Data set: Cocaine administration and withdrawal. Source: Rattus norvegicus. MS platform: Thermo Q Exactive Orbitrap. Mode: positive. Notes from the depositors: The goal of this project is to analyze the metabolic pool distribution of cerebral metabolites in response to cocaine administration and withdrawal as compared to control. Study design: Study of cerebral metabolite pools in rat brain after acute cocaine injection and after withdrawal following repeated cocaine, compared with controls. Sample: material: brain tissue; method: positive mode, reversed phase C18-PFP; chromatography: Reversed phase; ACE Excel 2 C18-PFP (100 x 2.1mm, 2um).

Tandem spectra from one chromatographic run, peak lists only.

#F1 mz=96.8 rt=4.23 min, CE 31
DOMINANT (50-100%):
79.1 69.2
INTERMEDIATE (15-50%):
67.3 55.1
MINOR (0-15%):
68.1

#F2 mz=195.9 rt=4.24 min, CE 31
DOMINANT (50-100%):
164.0
INTERMEDIATE (15-50%):
163.4
MINOR (0-15%):
179.2 178.1 177.1 154.1 151.1 135.2 134.2

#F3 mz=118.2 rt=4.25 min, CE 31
DOMINANT (50-100%):
72.1

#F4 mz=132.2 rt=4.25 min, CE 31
DOMINANT (50-100%):
86.1

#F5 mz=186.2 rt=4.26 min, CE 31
DOMINANT (50-100%):
169.1 168.3 167.1 110.1
INTERMEDIATE (15-50%):
157.1 123.1
MINOR (0-15%):
154.1 153.0 151.1 139.2

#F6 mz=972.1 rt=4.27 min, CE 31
DOMINANT (50-100%):
927.3 890.0
INTERMEDIATE (15-50%):
958.2 948.2 928.2 921.2 903.7 890.9 834.4 819.4

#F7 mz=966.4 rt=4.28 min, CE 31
DOMINANT (50-100%):
922.4
INTERMEDIATE (15-50%):
916.6 882.8
MINOR (0-15%):
935.7 934.5 884.9 883.5 826.2 557.8 501.4

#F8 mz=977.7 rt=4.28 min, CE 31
DOMINANT (50-100%):
932.9 931.9 894.6
INTERMEDIATE (15-50%):
966.4 964.2 962.9 933.8 901.2 900.3 887.2

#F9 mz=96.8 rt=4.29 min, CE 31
DOMINANT (50-100%):
79.0 69.1 55.1
MINOR (0-15%):
97.1 67.2

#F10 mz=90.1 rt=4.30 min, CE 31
DOMINANT (50-100%):
72.1 62.0
INTERMEDIATE (15-50%):
61.1
MINOR (0-15%):
90.2 73.1

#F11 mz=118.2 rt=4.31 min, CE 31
DOMINANT (50-100%):
72.1

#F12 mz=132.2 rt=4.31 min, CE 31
DOMINANT (50-100%):
86.2
